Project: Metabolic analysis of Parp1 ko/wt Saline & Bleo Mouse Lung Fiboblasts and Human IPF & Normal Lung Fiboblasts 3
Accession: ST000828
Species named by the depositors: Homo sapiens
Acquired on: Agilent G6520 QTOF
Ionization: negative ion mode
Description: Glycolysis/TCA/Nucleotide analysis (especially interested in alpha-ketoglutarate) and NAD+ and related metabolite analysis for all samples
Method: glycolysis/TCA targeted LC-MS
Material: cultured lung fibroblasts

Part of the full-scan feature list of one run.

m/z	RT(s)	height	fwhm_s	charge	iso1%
89.024	267	2.1e3	20	-	-
834.521	267	1.9e3	27	-	-
187.006	268	3.5e3	11	-	-
347.257	268	1.4e3	18	1	31
241.216	270	5.8e3	20	1	19
121.032	270	1.7e3	33	-	-
343.227	272	4.3e3	15	1	27
249.030	272	2.4e3	11	-	-
836.536	272	1.4e3	33	-	-
557.285	274	3.6e3	16	-	-
345.243	276	1.9e3	20	1	24
269.244	276	1.4e3	13	-	-
208.073	276	1.3e3	31	-	-
227.201	278	2.0e4	16	1	17
555.271	278	1.3e4	17	1	30
511.301	278	3.2e3	19	1	32
558.289	278	1.3e3	18	-	-
130.087	279	2.0e4	31	1	8
531.271	280	3.3e3	18	-	-
172.990	281	1.9e4	14	1	10
509.287	282	1.1e4	19	1	28
171.138	282	1.7e3	6	-	-
225.185	284	1.5e3	13	-	-
355.203	285	5.9e3	17	1	23
321.239	285	2.8e3	19	-	-
319.227	286	3.0e4	17	1	23
135.894	288	1.3e3	120	-	-
217.019	289	4.5e3	9	-	-
507.271	290	6.4e3	18	1	31
357.204	290	2.8e3	17	-	-
321.043	292	5.2e3	16	1	16
483.271	293	1.7e4	17	1	31
317.211	294	3.5e3	18	-	-
136.891	294	3.1e3	192	-	-
299.258	297	2.8e3	15	1	24
217.014	299	3.0e3	6	-	-
481.255	299	2.6e3	17	1	29
188.986	303	5.2e3	14	-	-
199.169	303	4.3e3	16	1	16
295.226	304	7.6e3	16	-	-
935.965	305	1.4e3	7	-	-
154.947	305	1.3e3	25	-	-
193.053	307	2.2e3	254	-	-
296.231	307	1.5e3	16	-	-
248.972	310	1.1e4	398	-	-
263.051	310	1.4e3	55	-	-
134.894	311	7.4e3	382	-	-
244.136	311	1.6e3	14	-	-
217.008	315	3.7e3	12	-	-
157.036	315	3.1e3	18	-	-
248.042	316	1.4e3	80	-	-
153.018	323	3.8e3	13	-	-
88.040	324	4.3e3	25	-	-
279.204	325	2.6e3	7	-	-
193.054	330	1.5e3	7	-	-
171.137	335	2.5e3	93	1	16
179.055	338	2.2e4	29	-	-
239.076	340	9.5e3	31	-	-
215.032	341	1.8e4	31	1	8
172.957	343	1.7e3	24	-	-
217.026	344	6.9e3	18	-	-
116.071	345	7.1e3	22	1	9
180.059	345	1.8e3	32	-	-
121.035	350	1.3e3	32	-	-
217.023	354	5.4e3	19	-	-
114.055	356	2.4e3	30	-	-
198.071	357	1.7e3	32	-	-
146.081	358	8.8e3	35	1	10
220.118	358	4.1e3	41	-	-
212.001	361	6.2e3	18	-	-
196.074	361	4.8e3	31	-	-
378.088	369	1.5e3	41	-	-
164.071	372	8.6e3	23	-	-
379.082	372	3.6e3	36	-	-
203.082	374	4.4e3	21	-	-
377.084	375	1.0e4	37	-	-
217.011	378	3.0e3	9	-	-
293.075	380	3.4e3	52	-	-
243.082	382	3.7e3	39	-	-
634.187	382	1.8e3	31	-	-
710.277	382	1.4e3	32	1	32
242.079	385	4.0e4	47	-	-
959.977	385	3.3e3	51	-	-
347.009	385	1.4e3	9	-	-
292.071	387	3.4e4	50	-	-
294.069	388	1.2e4	46	1	12
318.092	388	2.8e3	26	1	25
316.116	389	2.9e4	44	1	13
171.006	389	2.9e3	34	-	-
168.042	389	1.7e3	37	-	-
242.218	389	1.4e3	40	-	-
549.173	390	5.0e3	34	1	19
282.083	391	5.0e3	28	1	19
806.268	391	3.0e3	36	-	-
575.162	391	1.3e3	24	-	-
148.043	395	2.6e3	25	-	-
600.318	397	1.6e3	7	1	33
281.248	402	1.4e3	66	-	-
318.095	404	2.0e3	16	-	-
143.107	406	2.1e3	59	-	-
599.318	407	8.3e3	27	1	28
856.979	407	1.5e3	148	-	-
128.034	407	1.5e3	250	-	-
284.269	408	1.5e3	21	-	-
248.043	410	1.5e3	68	-	-
806.252	416	1.4e3	9	-	-
619.287	419	4.6e3	26	1	33
597.302	421	1.7e3	25	1	47
329.189	422	3.3e3	22	-	-
284.265	423	1.4e3	43	-	-
263.053	426	1.4e3	32	-	-
243.080	429	1.6e3	13	-	-
172.957	430	1.8e3	84	-	-
571.287	437	3.5e3	25	1	37
129.090	437	1.4e3	40	-	-
390.196	438	1.6e3	12	-	-
333.207	441	2.5e3	14	-	-
351.216	443	2.4e4	22	1	25
387.193	443	1.6e4	22	1	24
835.531	443	1.5e4	33	-	-
315.195	444	2.5e3	22	-	-
333.205	445	2.8e3	23	-	-
352.220	447	5.1e3	25	-	-
390.193	448	1.7e3	14	1	40
834.528	449	3.0e4	33	-	-
836.541	449	1.9e4	36	1	46
838.557	449	1.1e4	42	1	50
832.511	449	1.8e3	30	-	-
135.030	450	5.0e4	22	1	8
813.545	452	3.8e3	53	-	-
840.567	453	2.1e3	33	-	-
810.527	454	2.9e4	41	-	-
811.531	457	1.5e4	39	-	-
182.012	458	3.7e3	20	-	-
806.495	458	3.1e3	26	-	-
812.540	460	1.0e4	53	-	-
814.554	460	2.1e3	54	-	-
808.511	461	3.2e3	35	1	52
389.204	464	1.8e3	11	-	-
807.501	465	1.6e3	27	-	-
941.001	470	1.5e3	66	-	-
121.031	470	1.4e3	14	-	-
782.495	472	2.7e3	32	1	55
786.527	476	9.2e3	45	-	-
419.220	476	3.5e3	22	1	28
383.242	477	3.6e3	23	-	-
784.510	478	1.8e3	32	1	45
788.543	479	1.6e4	75	1	46
787.531	479	4.5e3	45	-	-
208.070	479	1.6e3	250	-	-
761.515	487	3.9e3	38	1	30
758.495	488	1.9e3	39	1	59
172.956	488	1.5e3	13	-	-
760.512	492	7.9e3	45	-	-
959.979	492	2.6e3	22	1	19
248.041	492	1.3e3	20	-	-
316.113	495	1.3e3	24	-	-
263.052	496	1.4e3	52	-	-
242.177	497	1.3e3	9	-	-
173.092	498	2.0e3	28	-	-
292.069	498	1.5e3	27	-	-
483.115	499	7.2e3	55	1	23
311.167	501	1.6e3	78	-	-
732.481	502	2.3e3	31	1	49
242.175	503	1.4e3	13	-	-
171.137	505	1.6e3	21	-	-
172.957	507	1.9e3	68	-	-
482.118	508	1.8e3	52	-	-
247.040	510	1.1e4	92	1	13
514.283	510	4.4e3	21	1	34
248.044	514	1.5e3	77	-	-
353.232	518	1.9e3	23	-	-
389.207	518	1.7e3	20	-	-
263.053	522	1.3e3	21	-	-
267.073	527	8.4e4	22	1	14
959.977	527	2.6e3	38	-	-
303.049	529	1.5e4	22	1	14
135.031	529	7.7e3	22	-	-
180.066	537	6.1e3	21	1	16
193.053	537	1.8e3	96	-	-
539.136	538	4.1e3	29	1	25
392.085	542	2.7e3	12	1	18
305.039	543	1.7e3	6	-	-
541.134	545	1.8e3	32	-	-
171.137	547	1.6e3	120	-	-
284.267	547	1.4e3	94	-	-
629.177	549	1.8e3	24	1	44
1062.017	549	1.3e3	54	1	28
271.002	551	3.1e3	15	-	-
125.009	554	1.4e4	25	-	-
628.174	554	6.2e3	24	-	-
501.046	554	5.8e3	19	1	15
251.018	554	3.0e3	19	-	-
79.957	555	2.3e3	21	-	-
374.035	556	3.0e3	20	1	16
124.007	557	4.2e5	24	-	-
249.021	557	3.1e4	22	1	9
499.049	557	2.8e4	19	1	14
874.093	557	9.6e3	16	-	-
624.064	557	9.0e3	17	1	18
876.092	557	3.9e3	15	-	-
1126.120	557	1.5e3	13	1	30
126.003	558	2.0e4	24	1	6
749.078	558	1.3e4	17	1	24
999.105	558	3.3e3	13	1	31
1124.122	558	2.1e3	13	-	-
1062.026	558	1.3e3	8	-	-
521.032	559	1.6e3	27	-	-
875.095	560	2.6e3	15	-	-
190.053	561	1.6e3	19	-	-
271.004	564	3.5e3	34	-	-
369.227	571	2.7e3	20	1	25
166.017	572	5.8e3	20	-	-
152.002	577	2.3e3	17	-	-
263.053	579	1.3e3	22	-	-
248.042	584	1.5e3	46	-	-
131.082	589	4.4e3	24	1	10
118.050	589	4.0e3	23	-	-
174.088	594	5.7e3	22	-	-
469.099	594	3.6e3	40	-	-
241.217	594	1.9e3	45	-	-
284.266	594	1.4e3	119	-	-
124.997	599	2.0e3	16	-	-
983.989	599	1.4e3	7	-	-
127.050	607	5.9e3	20	-	-
217.002	607	4.3e3	189	-	-
145.061	609	7.6e4	20	-	-
176.045	610	1.4e3	18	-	-
146.064	612	4.9e3	21	-	-
217.002	624	4.5e3	347	-	-
984.005	625	1.4e3	33	-	-
345.089	627	1.4e3	14	-	-
755.982	629	1.4e3	152	-	-
345.087	631	1.7e3	32	-	-
261.056	635	4.9e3	55	-	-
210.932	637	2.6e3	19	-	-
247.040	638	2.3e4	34	1	14
286.912	638	1.8e3	14	-	-
241.216	638	1.3e3	151	-	-
232.923	640	3.4e3	15	-	-
172.957	640	2.5e3	19	-	-
263.052	640	2.2e3	29	-	-
274.051	640	2.2e3	33	-	-
208.934	641	6.3e3	21	-	-
300.038	643	6.3e3	14	1	14
701.189	643	4.7e3	17	1	27
959.979	645	2.1e3	60	-	-
154.061	646	3.8e3	27	-	-
131.044	649	4.8e3	9	-	-
221.012	650	3.1e3	12	-	-
298.993	650	2.3e3	14	-	-
187.040	650	1.4e3	9	-	-
524.296	651	5.0e3	15	1	30
214.047	653	3.5e4	18	1	7
1010.024	654	3.8e3	15	1	23
140.011	654	1.9e3	18	-	-
131.046	656	5.9e3	20	1	11
171.136	656	1.4e3	88	-	-
568.266	658	1.3e3	14	1	40
274.051	663	1.3e3	55	-	-
544.267	665	1.3e3	13	1	35
305.019	666	1.3e3	28	-	-
959.991	667	2.8e3	7	-	-
199.037	668	5.3e3	16	-	-
199.036	669	4.8e3	11	-	-
189.039	676	4.7e3	14	1	15
256.236	676	1.9e3	74	-	-
146.079	679	1.3e3	15	-	-
146.082	680	1.4e3	13	-	-
218.103	681	3.1e4	16	1	12
254.079	681	2.9e3	15	-	-
248.045	687	1.6e3	20	-	-
128.035	688	1.2e4	16	1	8
984.003	690	1.6e3	34	-	-
152.995	691	2.2e3	14	-	-
176.044	697	1.3e3	51	-	-
146.045	701	1.8e3	15	-	-
185.021	703	3.9e3	15	-	-
256.236	704	1.9e3	53	-	-
152.937	734	1.7e3	44	-	-
984.010	736	1.3e3	11	-	-
142.020	739	2.0e3	74	-	-
305.021	741	1.6e3	67	-	-
807.988	742	1.8e3	65	-	-
92.928	742	1.6e3	74	-	-
141.016	743	3.3e4	104	-	-
116.971	744	3.6e3	78	-	-
59.014	748	8.7e3	96	-	-
135.029	748	4.5e3	21	1	7
256.235	750	1.9e3	11	-	-
223.019	753	1.6e3	63	-	-
154.945	756	1.6e3	52	-	-
176.983	757	2.5e3	104	-	-
165.039	759	2.1e3	37	-	-
469.099	766	8.1e3	54	-	-
135.030	766	1.5e3	26	-	-
256.237	768	1.5e3	11	-	-
451.089	770	4.3e3	49	1	18
470.102	771	1.8e3	47	1	29
245.042	772	1.0e4	14	1	9
959.991	772	2.8e3	7	-	-
807.989	772	2.0e3	21	-	-
227.203	772	1.6e3	9	-	-
468.102	774	2.3e3	45	-	-
450.092	777	1.3e3	50	-	-
249.034	790	2.7e3	83	-	-
308.097	793	4.1e3	15	1	19
157.122	796	2.0e3	157	-	-
195.049	798	2.8e3	22	-	-
959.987	802	2.0e3	25	-	-
256.235	803	1.8e3	35	-	-
984.003	811	1.4e3	27	-	-
151.025	812	2.4e4	19	1	7
959.997	812	2.2e3	6	1	27
437.073	816	1.5e3	39	-	-
324.092	819	3.6e3	15	-	-
959.981	819	1.3e3	60	-	-
285.099	821	1.3e3	58	-	-
249.036	835	3.4e3	69	-	-
261.057	847	2.2e3	242	-	-
287.051	850	1.9e3	12	-	-
261.055	852	1.9e3	10	-	-
286.911	860	1.5e3	43	-	-
167.020	864	5.4e3	16	-	-
232.924	864	2.5e3	39	-	-
88.040	871	1.6e3	16	-	-
115.003	872	2.5e3	15	-	-
959.988	873	3.1e3	16	-	-
154.012	873	1.7e3	16	-	-
132.030	874	5.4e4	14	1	5
287.049	874	2.8e3	12	-	-
189.988	874	2.5e3	15	-	-
301.065	882	1.5e3	11	-	-
146.045	888	1.0e5	14	1	7
128.035	888	1.2e4	14	1	10
204.004	888	4.8e3	16	-	-
194.906	888	1.5e3	42	-	-
168.027	889	3.0e3	13	-	-
315.081	889	2.9e3	11	-	-
206.002	889	1.7e3	13	-	-
102.056	890	1.4e3	12	-	-
171.136	894	1.3e3	73	-	-
160.061	900	1.8e3	14	-	-
288.909	904	1.4e3	21	-	-
248.043	907	1.3e3	42	-	-
218.034	909	2.0e3	20	-	-
168.042	911	6.2e3	19	1	7
242.079	911	2.0e3	16	-	-
984.012	916	1.3e3	29	-	-
249.035	919	3.7e3	120	1	14
249.034	931	3.4e3	9	-	-
325.017	931	1.8e3	71	-	-
487.283	931	1.4e3	92	-	-
445.050	941	2.6e3	12	1	16
345.088	941	1.4e3	32	-	-
140.011	945	1.6e4	14	-	-
274.101	945	1.3e3	13	-	-
78.959	946	2.3e3	16	-	-
256.236	947	1.8e3	150	-	-
288.118	947	1.5e3	13	-	-
984.005	958	1.3e3	37	-	-
437.074	961	3.6e3	26	1	21
288.908	961	1.3e3	65	-	-
232.924	962	3.6e3	124	-	-
455.084	962	1.6e3	27	-	-
419.062	963	2.1e3	24	1	23
194.906	971	1.6e3	23	-	-
959.982	973	1.7e3	89	-	-
959.992	975	2.2e3	13	-	-
857.973	975	1.5e3	136	1	23
136.891	976	2.1e3	92	-	-
286.911	978	2.4e3	119	-	-
306.075	984	1.0e5	15	1	14
328.057	986	4.5e3	18	1	18
272.088	986	4.2e3	15	1	12
344.031	988	1.9e3	17	-	-
248.076	991	1.8e3	6	-	-
309.099	1004	1.5e3	11	-	-
487.286	1004	1.3e3	33	-	-
261.060	1006	1.7e3	14	-	-
130.049	1006	1.7e3	11	-	-
188.056	1006	1.4e3	12	-	-
174.040	1008	1.0e4	11	-	-
147.029	1012	4.0e3	12	-	-
613.138	1014	2.4e3	13	1	29
133.013	1018	6.1e4	14	1	5
115.003	1018	1.3e4	12	-	-
135.028	1018	4.2e3	19	-	-
629.133	1018	1.3e3	12	-	-
71.014	1019	2.6e3	14	-	-
959.994	1019	2.4e3	8	-	-
261.056	1019	1.7e3	8	-	-
586.093	1021	3.6e3	12	-	-
236.989	1021	1.5e3	14	-	-
171.005	1025	3.4e3	11	-	-
229.011	1026	1.1e4	13	-	-
138.978	1028	1.7e3	15	-	-
289.032	1029	5.0e3	15	-	-
265.041	1029	3.5e3	12	-	-
96.969	1029	3.1e3	18	-	-
